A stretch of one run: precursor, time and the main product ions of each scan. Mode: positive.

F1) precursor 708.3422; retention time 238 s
peaks <- data.frame(moz = c(229.1552, 230.1149, 440.2503, 212.1039, 428.2107, 244.1297, 230.1636, 245.1196, 213.1256, 302.1396, 186.1222, 116.0692, 259.0964, 441.2472, 440.2124, 118.0907, 183.1491, 617.3300, 227.1032, 344.1841, 462.2086, 330.1349),
  y = c(100, 30, 29, 27, 23, 19, 13, 12, 11, 10, 9, 9, 9, 9, 9, 8, 8, 8, 8, 8, 7, 7))

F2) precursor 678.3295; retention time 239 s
peaks <- data.frame(moz = c(229.1537, 213.1217, 678.3229, 440.2458, 215.1395, 212.1060, 353.1303, 230.1155, 244.1278, 211.1436, 270.1100, 325.1295, 326.1997, 185.0891, 309.1406, 647.2902, 566.3136, 354.1624, 341.1790, 199.1463, 242.1512, 563.2589),
  y = c(100, 65, 26, 26, 25, 23, 23, 23, 19, 17, 15, 11, 11, 11, 11, 11, 11, 10, 10, 10, 10, 9))

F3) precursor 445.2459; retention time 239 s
peaks <- data.frame(moz = c(136.0744, 229.1535, 245.1297, 235.1443, 383.2301, 217.1333, 399.1998, 155.0828, 286.1797, 287.1770, 252.1365, 263.1418, 230.1574, 183.1484, 236.1472, 302.1525, 400.2058, 137.0808, 127.0847, 270.1456, 389.2225, 128.1079),
  y = c(100, 84, 37, 35, 27, 25, 23, 22, 17, 11, 10, 9, 9, 9, 7, 7, 7, 6, 5, 5, 5, 5))

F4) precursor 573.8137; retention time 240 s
peaks <- data.frame(moz = c(474.7446, 475.2464, 171.1493, 199.1444, 475.7460, 230.1137, 426.2191, 344.1802, 426.7198, 425.2086, 227.1021, 476.2505, 217.1344, 229.1563, 245.1233),
  y = c(100, 54, 40, 27, 16, 15, 13, 9, 7, 6, 6, 5, 4, 3, 3))

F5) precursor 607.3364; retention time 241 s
peaks <- data.frame(moz = c(230.1156, 136.0745, 185.1651, 244.1263, 217.1322, 199.1463, 229.1591, 171.1501, 245.1222, 231.1154, 337.2278, 365.2224, 227.1046, 244.1653, 215.1393, 338.2299, 116.0715, 86.0939, 213.1527, 326.2096, 344.1868, 169.1334),
  y = c(100, 31, 17, 16, 15, 14, 14, 13, 13, 11, 11, 11, 11, 10, 9, 9, 9, 9, 8, 7, 7, 6))

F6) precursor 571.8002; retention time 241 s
peaks <- data.frame(moz = c(474.7438, 475.2448, 171.1492, 199.1442, 426.2178, 344.1810, 475.7477, 230.1138, 425.2111, 426.7193, 227.1028, 199.1091, 245.1244),
  y = c(100, 53, 28, 23, 14, 12, 12, 11, 5, 4, 4, 3, 3))

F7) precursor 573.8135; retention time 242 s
peaks <- data.frame(moz = c(474.7428, 475.2451, 171.1492, 199.1443, 475.7457, 426.2172, 344.1812, 230.1126, 426.7184, 476.2475, 195.1130, 227.1026, 200.1456, 172.1528, 425.2066, 245.1266, 229.1525, 455.2641),
  y = c(100, 55, 34, 27, 19, 16, 9, 8, 7, 5, 5, 4, 4, 4, 4, 4, 3, 3))

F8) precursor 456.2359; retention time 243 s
peaks <- data.frame(moz = c(136.0751, 235.1428, 137.0776, 116.0665, 188.0718, 184.1572, 217.1272, 191.0786, 405.2136, 130.0880, 383.2195, 141.0322, 244.1284, 195.0785, 230.1537, 400.1775, 229.1526, 239.0636, 292.1331, 159.0919, 197.1237),
  y = c(100, 60, 19, 13, 11, 9, 8, 7, 7, 7, 7, 6, 6, 6, 6, 5, 5, 5, 5, 5, 5))

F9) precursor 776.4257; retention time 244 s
peaks <- data.frame(moz = c(245.1145, 725.4190, 726.4208, 246.1178, 583.3220, 707.4079, 331.1649, 626.3484, 395.2662, 230.1140, 296.2052, 430.2246, 229.1583, 227.1035, 373.1750, 397.2488),
  y = c(100, 22, 15, 14, 10, 9, 7, 6, 5, 5, 4, 4, 4, 4, 3, 3))

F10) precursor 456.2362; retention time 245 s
peaks <- data.frame(moz = c(136.0759, 235.1438, 229.1537, 263.1469, 186.0490, 217.1407, 230.1541, 383.2360, 230.1084, 91.0558, 183.1544, 139.1240, 181.1348, 116.0722, 305.0995, 410.1601, 406.2044, 171.1111, 148.0768, 169.1379, 334.1007, 246.1098),
  y = c(100, 46, 19, 12, 8, 8, 8, 8, 7, 6, 6, 6, 6, 6, 6, 6, 5, 5, 5, 5, 5, 5))

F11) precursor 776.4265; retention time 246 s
peaks <- data.frame(moz = c(245.1131, 725.4179, 726.4266, 583.3251, 230.1124, 246.1145, 707.4044, 626.3583, 708.4067, 331.1599, 395.2653, 296.1985, 527.2812, 373.1712, 356.1559, 430.2285, 584.3349, 231.1175, 229.1536, 244.1263, 242.1501),
  y = c(100, 32, 16, 14, 13, 11, 11, 9, 6, 6, 5, 5, 5, 5, 4, 4, 4, 4, 3, 3, 3))

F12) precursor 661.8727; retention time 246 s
peaks <- data.frame(moz = c(245.1136, 496.3139, 246.1162, 583.3218, 230.1123, 584.3303, 397.2510, 148.0598, 355.1581, 229.1555, 497.3174, 342.1862),
  y = c(100, 11, 11, 9, 6, 6, 5, 4, 3, 3, 3, 3))

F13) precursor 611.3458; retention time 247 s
peaks <- data.frame(moz = c(245.1128, 583.3206, 246.1160, 296.1931, 197.1284, 201.1239, 455.2646, 344.1827, 395.2696, 227.1032, 555.3256, 355.1634, 584.3181),
  y = c(100, 13, 11, 8, 8, 6, 5, 5, 4, 4, 3, 3, 3))

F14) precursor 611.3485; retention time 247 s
peaks <- data.frame(moz = c(245.1134, 583.3220, 246.1164, 296.1973, 197.1286, 455.2639, 395.2663, 342.1800, 584.3250, 169.1349, 148.0607, 355.1607, 86.0965, 242.1499, 456.2684),
  y = c(100, 14, 11, 11, 9, 8, 7, 6, 5, 4, 4, 3, 3, 3, 3))

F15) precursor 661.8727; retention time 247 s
peaks <- data.frame(moz = c(245.1138, 246.1176, 583.3237, 344.1805, 496.3149, 230.1134, 397.2396, 342.1797, 497.3143, 227.1024, 373.1725, 86.0969, 302.1705, 229.1542, 244.1255, 298.1715, 455.2602, 101.0706, 355.1706, 401.2354),
  y = c(100, 14, 13, 11, 10, 7, 7, 6, 5, 5, 4, 4, 4, 4, 4, 4, 4, 4, 4, 3))

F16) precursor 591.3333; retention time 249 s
peaks <- data.frame(moz = c(245.1138, 583.3222, 472.2964, 244.1272, 227.1007, 455.2667, 427.2571, 344.1787, 230.1131, 229.1518, 247.1277, 101.0725, 231.1253, 555.3470, 510.6820, 185.1684, 116.0704, 342.1711, 584.3143, 226.1211, 456.2651, 475.1617),
  y = c(100, 37, 19, 17, 15, 15, 15, 14, 13, 13, 13, 11, 11, 11, 11, 11, 10, 10, 10, 9, 8, 8))

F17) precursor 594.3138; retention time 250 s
peaks <- data.frame(moz = c(245.1114, 583.3240, 342.1791, 230.1096, 246.1195, 343.1789, 584.3268, 455.2670, 229.1552, 244.1227, 101.0720, 169.1321, 241.1570, 326.2098, 297.1789, 147.0759, 428.2711, 440.2393, 84.0432, 468.2099, 212.0986, 201.1284),
  y = c(100, 30, 14, 11, 11, 9, 9, 7, 7, 6, 5, 5, 5, 5, 4, 4, 4, 4, 4, 4, 4, 3))

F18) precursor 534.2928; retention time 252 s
peaks <- data.frame(moz = c(245.1135, 455.2651, 246.1117, 101.0687, 213.1568, 217.1344, 227.0984, 241.1572, 342.1828, 229.1018, 326.2054, 185.1610, 472.2998, 456.2615, 82.9455, 343.1816, 473.2919, 255.1549, 383.2410, 214.1677, 524.2222, 532.2440),
  y = c(100, 20, 17, 15, 14, 13, 13, 12, 11, 10, 10, 9, 9, 9, 8, 8, 7, 7, 7, 6, 6, 6))

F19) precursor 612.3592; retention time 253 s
peaks <- data.frame(moz = c(199.1431, 344.1799, 227.1019, 583.3193, 171.1487, 245.1131, 345.1817, 199.1080, 298.2121, 200.1443, 455.2657, 247.1263, 229.1171, 326.1676, 287.1496, 584.3247, 197.1279, 342.1836, 169.1340, 230.1152, 299.2136, 118.0845),
  y = c(100, 98, 49, 35, 34, 30, 25, 20, 20, 14, 14, 13, 13, 13, 12, 12, 11, 8, 7, 7, 6, 6))

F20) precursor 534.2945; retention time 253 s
peaks <- data.frame(moz = c(245.1135, 213.1589, 342.1826, 229.1521, 455.2654, 472.2858, 215.1348, 427.2625, 343.1833, 241.1527, 456.2642, 227.1040, 261.1581, 497.2838, 126.0560, 386.2006, 498.2687, 195.1119, 120.0837, 260.1031, 87.0980, 486.2717),
  y = c(100, 25, 24, 24, 17, 15, 13, 11, 11, 11, 8, 8, 8, 8, 7, 7, 7, 6, 6, 6, 6, 6))

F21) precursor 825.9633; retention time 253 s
peaks <- data.frame(moz = c(344.1820, 725.4167, 726.4241, 707.4079, 345.1852, 230.1173, 244.1268, 583.3266, 626.3393, 229.1507, 708.4066, 227.0984, 727.4296, 331.1624, 395.2652, 397.2463, 496.3122, 376.1907, 440.2463, 430.2298, 823.9340, 822.4805),
  y = c(100, 84, 28, 20, 16, 14, 13, 11, 10, 9, 9, 8, 8, 8, 7, 6, 6, 5, 5, 5, 5, 4))

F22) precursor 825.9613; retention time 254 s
peaks <- data.frame(moz = c(344.1775, 725.4114, 726.4027, 707.3965, 708.4057, 583.3179, 331.1605, 626.3605, 345.1782, 227.1028, 472.2375, 626.3285, 727.4142, 395.2718, 627.3427, 726.3220, 244.1297, 608.3331, 345.2207, 332.1534, 527.2679, 197.1280),
  y = c(100, 71, 40, 28, 20, 18, 18, 15, 14, 13, 12, 11, 11, 10, 10, 9, 8, 7, 6, 6, 6, 6))

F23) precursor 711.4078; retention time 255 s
peaks <- data.frame(moz = c(344.1804, 496.3142, 227.1022, 345.1824, 583.3241, 397.2443, 199.1084, 497.3157, 298.1735, 584.3279, 228.1041, 326.1722, 472.2372),
  y = c(100, 20, 20, 17, 12, 10, 6, 5, 4, 4, 4, 4, 3))

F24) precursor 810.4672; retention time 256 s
peaks <- data.frame(moz = c(360.1902, 361.1931, 245.1171, 263.1402, 459.2609, 230.1153, 344.2009, 644.0142, 244.1333, 440.2574, 200.1364, 326.2044, 579.3975, 215.1373, 804.4155, 389.1356, 362.1993, 246.1166),
  y = c(100, 25, 10, 9, 9, 6, 5, 5, 5, 4, 4, 4, 4, 4, 4, 4, 3, 3))

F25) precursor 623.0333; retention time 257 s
peaks <- data.frame(moz = c(623.0313, 540.0055, 477.9883, 558.0160, 475.9929, 393.9705, 455.9876, 415.9737, 413.9779, 541.0061, 331.9537, 478.9825, 351.9609, 457.9882, 289.9442, 395.9670, 333.9493, 353.9562),
  y = c(100, 92, 34, 27, 18, 18, 16, 13, 12, 9, 8, 6, 6, 6, 6, 5, 4, 4))

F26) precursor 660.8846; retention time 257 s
peaks <- data.frame(moz = c(344.1819, 227.1025, 345.1862, 296.1960, 583.3226, 199.1091, 229.1550, 197.1279, 395.2621, 584.3245, 230.1199, 396.2693, 247.1272, 242.1523, 228.1033, 326.1758, 346.1797, 245.1139, 86.0977, 342.1754, 455.2570, 492.3068),
  y = c(100, 36, 24, 22, 15, 11, 11, 10, 9, 8, 8, 7, 7, 6, 6, 5, 5, 5, 4, 3, 3, 3))

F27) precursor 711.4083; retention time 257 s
peaks <- data.frame(moz = c(344.1816, 227.1035, 345.1821, 583.3235, 496.3114, 242.1456, 397.2392, 230.1143, 247.1274, 245.1124, 472.2437, 199.1071, 263.1395, 584.3245, 229.1530, 298.1742, 497.3277, 342.1823, 158.0437, 346.1894, 473.2326, 246.1321),
  y = c(100, 67, 35, 23, 19, 12, 12, 12, 10, 10, 10, 10, 9, 9, 8, 8, 8, 8, 7, 7, 7, 6))

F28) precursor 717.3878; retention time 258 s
peaks <- data.frame(moz = c(245.1141, 508.2773, 583.3244, 409.2082, 607.3471, 584.3271, 509.2802, 381.2146, 480.2840, 246.1173, 608.3489, 455.2683, 342.1814, 169.1321, 310.1387, 410.2075, 472.2910),
  y = c(100, 50, 34, 29, 22, 13, 12, 11, 11, 9, 8, 8, 6, 6, 5, 5, 4))

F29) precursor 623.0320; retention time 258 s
peaks <- data.frame(moz = c(623.0326, 540.0062, 477.9901, 558.0174, 393.9698, 475.9947, 455.9899, 413.9782, 415.9721, 541.0089, 331.9552, 478.9899, 289.9438, 351.9597, 457.9801, 353.9521),
  y = c(100, 78, 26, 20, 16, 16, 11, 10, 9, 8, 5, 5, 5, 5, 4, 3))

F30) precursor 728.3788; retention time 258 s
peaks <- data.frame(moz = c(245.1121, 508.2831, 409.2090, 607.3534, 509.2835, 344.1792, 608.3568, 629.3306, 263.1395, 480.2871, 229.1536, 310.1316, 609.3506, 579.3527, 410.2088, 229.1198, 171.1478, 342.1753, 227.1101, 704.3672, 583.3354, 212.0994),
  y = c(100, 71, 47, 27, 21, 21, 18, 16, 16, 14, 13, 12, 11, 11, 10, 10, 9, 9, 8, 8, 7, 7))

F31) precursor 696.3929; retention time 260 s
peaks <- data.frame(moz = c(245.1134, 200.1389, 583.3251, 228.1369, 584.3231, 246.1167, 342.1794, 455.2679, 638.3497, 344.1857, 486.2702, 373.1802, 230.1119, 472.2866),
  y = c(100, 28, 23, 14, 9, 8, 8, 7, 5, 4, 4, 4, 3, 3))

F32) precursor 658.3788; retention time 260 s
peaks <- data.frame(moz = c(245.1145, 583.3232, 472.2936, 455.2653, 344.1816, 246.1118, 342.1818, 584.3248, 296.1996, 314.1884, 211.1383, 424.7374, 183.1477, 395.2637, 167.1187, 229.1536, 227.1015, 169.1354, 343.1983, 297.1977, 409.2498, 199.1040),
  y = c(100, 21, 10, 10, 10, 9, 8, 5, 5, 5, 5, 5, 4, 4, 4, 4, 4, 4, 4, 4, 4, 4))

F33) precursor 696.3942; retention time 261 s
peaks <- data.frame(moz = c(245.1127, 200.1395, 583.3234, 228.1338, 584.3313, 246.1176, 455.2594, 342.1846, 472.2942, 373.1835, 197.1264, 344.1779, 201.1220, 638.3536, 201.1429, 229.1530, 230.1155, 356.1442, 456.2682, 244.1287),
  y = c(100, 36, 32, 20, 12, 12, 11, 8, 8, 5, 4, 4, 4, 3, 3, 3, 3, 3, 3, 3))

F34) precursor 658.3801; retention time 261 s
peaks <- data.frame(moz = c(245.1154, 344.1795, 583.3226, 227.1008, 296.1968, 342.1765, 395.2643, 197.1261, 584.3172, 211.1412, 455.2733, 246.1127, 213.1651, 472.2911, 101.0709, 330.2157, 148.0584, 229.1167, 427.2707, 121.0816, 566.3016, 183.1507),
  y = c(100, 36, 34, 24, 16, 16, 16, 15, 12, 11, 10, 10, 8, 8, 7, 7, 6, 6, 6, 5, 5, 5))

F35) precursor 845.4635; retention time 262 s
peaks <- data.frame(moz = c(245.1108, 653.3595, 373.1736, 637.3525, 583.3237, 344.1812, 245.2255, 244.1299, 555.2877, 584.3193, 633.3678, 229.1464, 759.9467, 729.3319, 395.0957, 555.3326, 217.1416, 619.2159, 522.2955, 635.3483, 230.1207, 456.2851),
  y = c(100, 22, 17, 10, 9, 9, 9, 8, 8, 8, 7, 6, 6, 6, 6, 6, 6, 6, 5, 5, 5, 5))

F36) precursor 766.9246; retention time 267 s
peaks <- data.frame(moz = c(344.1805, 508.2722, 607.3422, 583.3166, 409.2058, 509.2756, 608.3463, 345.1847, 480.2782, 227.1028, 584.3154, 310.1451, 381.2180, 455.2655, 245.1089, 682.4039, 346.1834, 554.3184, 410.2083, 326.1671, 683.4163, 230.1178),
  y = c(100, 86, 64, 54, 49, 24, 23, 21, 18, 13, 12, 8, 8, 7, 7, 6, 6, 6, 6, 6, 5, 5))

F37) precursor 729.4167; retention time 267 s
peaks <- data.frame(moz = c(344.1821, 200.1414, 583.3251, 228.1323, 227.1043, 345.1856, 584.3278, 455.2664, 682.3826, 199.1078, 245.1144, 638.3527, 229.1510, 296.1974, 141.0996, 554.3315, 120.0686, 581.3342, 183.1164, 229.1169, 620.3449, 355.1598),
  y = c(100, 55, 42, 30, 29, 28, 25, 20, 18, 18, 16, 15, 14, 14, 9, 8, 8, 8, 8, 8, 8, 7))

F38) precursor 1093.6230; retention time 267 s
peaks <- data.frame(moz = c(344.1835, 926.5095, 927.4879, 345.1854, 472.2427, 928.5007, 585.3304, 245.1163, 1093.6320, 1025.5848, 230.1633, 1048.9099, 583.3347, 827.4643, 425.2821, 827.4290, 326.1753, 581.3707, 646.3539),
  y = c(100, 61, 28, 27, 20, 14, 11, 10, 9, 8, 7, 7, 6, 6, 6, 6, 6, 6, 5))

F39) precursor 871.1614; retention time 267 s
peaks <- data.frame(moz = c(344.1831, 583.3256, 345.1820, 653.3613, 227.1005, 245.1116, 230.1133, 296.1920, 654.3644, 346.1922, 683.3759, 340.1674, 199.1012, 342.1815, 455.2835, 453.2544, 810.8083, 655.3589, 736.4434, 316.1816, 635.3571, 247.1103),
  y = c(100, 22, 20, 19, 15, 14, 12, 8, 7, 6, 6, 6, 6, 5, 5, 5, 5, 4, 4, 4, 4, 4))

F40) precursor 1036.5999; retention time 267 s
peaks <- data.frame(moz = c(344.1805, 926.4854, 345.1842, 927.4830, 472.2413, 583.3314, 229.1480, 801.0018, 227.1074, 245.1016, 346.1806),
  y = c(100, 26, 22, 13, 8, 7, 7, 6, 6, 6, 5))

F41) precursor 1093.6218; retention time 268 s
peaks <- data.frame(moz = c(344.1832, 926.4934, 345.1892, 927.5000, 472.2393, 928.5229, 473.2377, 227.1048, 245.1165, 1025.5814, 585.3256, 1026.5873),
  y = c(100, 41, 21, 18, 13, 6, 6, 5, 5, 4, 4, 3))

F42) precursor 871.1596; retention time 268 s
peaks <- data.frame(moz = c(344.1807, 653.3660, 345.1839, 583.3280, 654.3684, 227.0999, 635.3458, 245.1162, 555.3318, 296.1926, 584.3205, 230.1102, 456.2711, 441.2467, 636.3504, 428.2319, 736.3159, 455.2460, 866.5024, 682.4194, 360.2052, 454.2404),
  y = c(100, 53, 20, 19, 19, 13, 9, 8, 7, 6, 6, 5, 5, 5, 5, 5, 4, 4, 4, 4, 4, 4))

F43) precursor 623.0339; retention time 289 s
peaks <- data.frame(moz = c(540.0063, 623.0314, 477.9893, 558.0157, 475.9939, 393.9709, 455.9865, 415.9736, 413.9773, 541.0099, 331.9513, 457.9809, 351.9591, 289.9477, 559.0213, 353.9532, 478.9821, 395.9677),
  y = c(100, 95, 37, 27, 23, 20, 16, 14, 13, 10, 9, 7, 6, 5, 5, 5, 4, 3))

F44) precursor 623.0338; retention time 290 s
peaks <- data.frame(moz = c(540.0057, 623.0320, 477.9875, 558.0165, 393.9702, 455.9862, 475.9928, 415.9709, 413.9758, 541.0108, 331.9529, 351.9611, 457.9853, 478.9912, 289.9433, 373.9607, 395.9661, 333.9464),
  y = c(100, 99, 39, 32, 22, 20, 19, 17, 13, 13, 10, 10, 6, 5, 5, 4, 4, 4))

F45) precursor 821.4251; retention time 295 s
peaks <- data.frame(moz = c(244.1307, 440.2505, 245.1304, 354.1918, 241.0972, 716.4202, 383.1866, 141.0472, 578.3187, 579.3075, 186.0407, 580.3095, 196.1320, 382.1760, 237.1432, 474.3012, 463.7761, 551.3242, 583.3177, 589.0566, 473.3026, 515.7717),
  y = c(100, 26, 21, 19, 14, 11, 10, 9, 9, 9, 8, 8, 8, 8, 8, 8, 7, 7, 7, 7, 6, 6))

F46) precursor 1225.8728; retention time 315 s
peaks <- data.frame(moz = c(817.5812, 373.2731, 818.5854, 374.2766, 355.2632, 819.5911, 799.5726, 391.2844, 800.5775, 356.2651, 781.5624),
  y = c(100, 64, 51, 16, 14, 14, 12, 7, 5, 4, 3))

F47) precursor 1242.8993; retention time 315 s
peaks <- data.frame(moz = c(426.3210, 817.5822, 818.5851, 834.6108, 839.5651, 427.3238, 373.2734, 835.6138, 819.5916, 431.2760, 355.2613, 836.6118, 391.2847, 840.5630, 374.2787, 799.5699, 428.3270),
  y = c(100, 82, 45, 37, 31, 27, 22, 20, 14, 12, 8, 7, 5, 4, 4, 4, 3))

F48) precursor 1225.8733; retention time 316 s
peaks <- data.frame(moz = c(373.2739, 817.5865, 818.5836, 355.2612, 374.2830, 819.5909, 391.2863, 799.5605, 781.5764, 356.2680, 155.0701, 799.6172, 800.5812, 185.1255, 174.0840, 797.7091, 1046.1783),
  y = c(100, 95, 42, 32, 27, 14, 12, 11, 8, 7, 7, 6, 6, 5, 5, 5, 5))

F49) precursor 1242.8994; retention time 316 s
peaks <- data.frame(moz = c(426.3198, 817.5864, 818.5850, 834.6099, 839.5692, 427.3264, 835.6157, 373.2659, 431.2800, 819.5771, 374.2765, 155.0703, 836.6090, 799.5994, 428.3174, 799.5648, 234.0996, 1127.3693, 1134.3344),
  y = c(100, 83, 41, 30, 23, 19, 18, 14, 11, 9, 8, 6, 6, 5, 4, 3, 3, 3, 3))

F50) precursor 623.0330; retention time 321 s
peaks <- data.frame(moz = c(540.0049, 623.0307, 477.9885, 558.0167, 475.9919, 393.9702, 455.9861, 415.9720, 331.9540, 541.0107, 413.9770, 351.9592, 457.9815, 289.9417, 353.9523, 269.9379, 287.9486, 290.9248, 333.9483, 478.9920, 329.9568),
  y = c(100, 95, 39, 30, 23, 19, 19, 16, 12, 12, 11, 10, 7, 5, 5, 4, 4, 4, 3, 3, 3))

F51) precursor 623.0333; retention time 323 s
peaks <- data.frame(moz = c(540.0062, 623.0327, 477.9885, 558.0176, 455.9860, 393.9724, 475.9965, 415.9729, 541.0085, 413.9762, 331.9556, 351.9612, 395.9680, 478.9909, 289.9403, 457.9815, 287.9477, 333.9485, 373.9641, 416.9548, 329.9585, 290.9254),
  y = c(100, 93, 39, 37, 26, 21, 18, 16, 15, 13, 11, 8, 6, 5, 4, 4, 4, 4, 4, 4, 4, 4))

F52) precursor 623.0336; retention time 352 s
peaks <- data.frame(moz = c(540.0045, 623.0317, 477.9888, 558.0165, 475.9940, 455.9885, 393.9677, 413.9760, 331.9534, 415.9697, 541.0124, 457.9860, 351.9580, 478.9886, 289.9410, 353.9585, 269.9351, 416.9631, 291.9397, 373.9648, 395.9680, 287.9497),
  y = c(100, 98, 37, 29, 20, 19, 16, 14, 13, 13, 12, 8, 8, 6, 6, 6, 5, 5, 5, 4, 4, 4))

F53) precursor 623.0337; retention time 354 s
peaks <- data.frame(moz = c(623.0311, 540.0067, 477.9874, 558.0165, 475.9930, 393.9725, 455.9866, 413.9776, 541.0101, 415.9707, 351.9602, 331.9522, 478.9884, 353.9578, 457.9838, 395.9667, 373.9691, 290.9283, 289.9422, 333.9508, 269.9365, 559.0187),
  y = c(100, 87, 37, 28, 19, 19, 17, 14, 13, 13, 9, 8, 6, 6, 6, 5, 5, 4, 4, 4, 4, 4))

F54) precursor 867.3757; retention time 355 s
peaks <- data.frame(moz = c(453.1660, 454.1690, 455.1711),
  y = c(100, 38, 12))

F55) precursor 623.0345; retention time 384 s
peaks <- data.frame(moz = c(623.0302, 540.0059, 558.0151, 477.9897, 475.9934, 393.9706, 413.9753, 455.9896, 541.0042, 415.9722, 331.9530, 351.9610, 289.9418, 395.9672, 478.9899, 353.9573, 291.9377, 333.9516, 457.9830),
  y = c(100, 94, 35, 35, 21, 21, 13, 13, 11, 11, 9, 9, 6, 5, 4, 4, 4, 4, 4))

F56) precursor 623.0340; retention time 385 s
peaks <- data.frame(moz = c(540.0063, 623.0323, 477.9887, 558.0150, 475.9925, 455.9891, 393.9720, 415.9730, 413.9778, 331.9551, 541.0062, 351.9593, 559.0163, 416.9597, 289.9433, 457.9765, 391.9729, 478.9886, 287.9459, 352.9463, 269.9380),
  y = c(100, 90, 43, 35, 19, 17, 17, 13, 12, 11, 8, 6, 5, 5, 5, 5, 5, 4, 4, 4, 4))

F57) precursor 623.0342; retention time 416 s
peaks <- data.frame(moz = c(540.0055, 623.0341, 477.9889, 558.0182, 393.9702, 455.9875, 475.9959, 415.9714, 413.9755, 541.0107, 351.9593, 331.9543, 289.9415, 457.9886, 269.9346, 478.9852, 416.9613, 333.9507, 354.9429, 125.9895, 411.9785, 208.9658),
  y = c(100, 93, 46, 33, 25, 24, 20, 17, 13, 12, 9, 9, 8, 6, 5, 5, 5, 4, 4, 4, 4, 4))

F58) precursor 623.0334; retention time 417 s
peaks <- data.frame(moz = c(540.0053, 623.0325, 477.9910, 558.0165, 393.9704, 475.9963, 455.9871, 541.0116, 415.9725, 413.9793, 331.9554, 289.9440, 287.9495, 559.0184, 373.9633, 351.9612, 333.9532, 457.9795, 269.9350, 354.9426, 478.9855, 353.9544),
  y = c(100, 80, 44, 29, 22, 18, 15, 13, 13, 12, 11, 6, 5, 5, 5, 5, 5, 4, 4, 4, 4, 4))

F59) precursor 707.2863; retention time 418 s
peaks <- data.frame(moz = c(365.1401, 366.1370, 644.0195, 645.0121, 140.0638, 494.2207),
  y = c(100, 42, 12, 7, 5, 5))

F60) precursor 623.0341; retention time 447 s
peaks <- data.frame(moz = c(540.0065, 623.0314, 477.9901, 558.0156, 393.9711, 475.9947, 455.9863, 415.9729, 541.0054, 413.9769, 331.9536, 351.9586, 353.9531, 289.9397, 457.9781, 478.9918, 287.9514),
  y = c(100, 96, 41, 34, 23, 21, 21, 16, 10, 10, 8, 7, 7, 6, 5, 5, 4))

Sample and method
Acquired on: maXis
Time: 0 h
Setting: bioreactor
Treatment: Cholic acid
Project: Bile Acid Bioreactor Samples
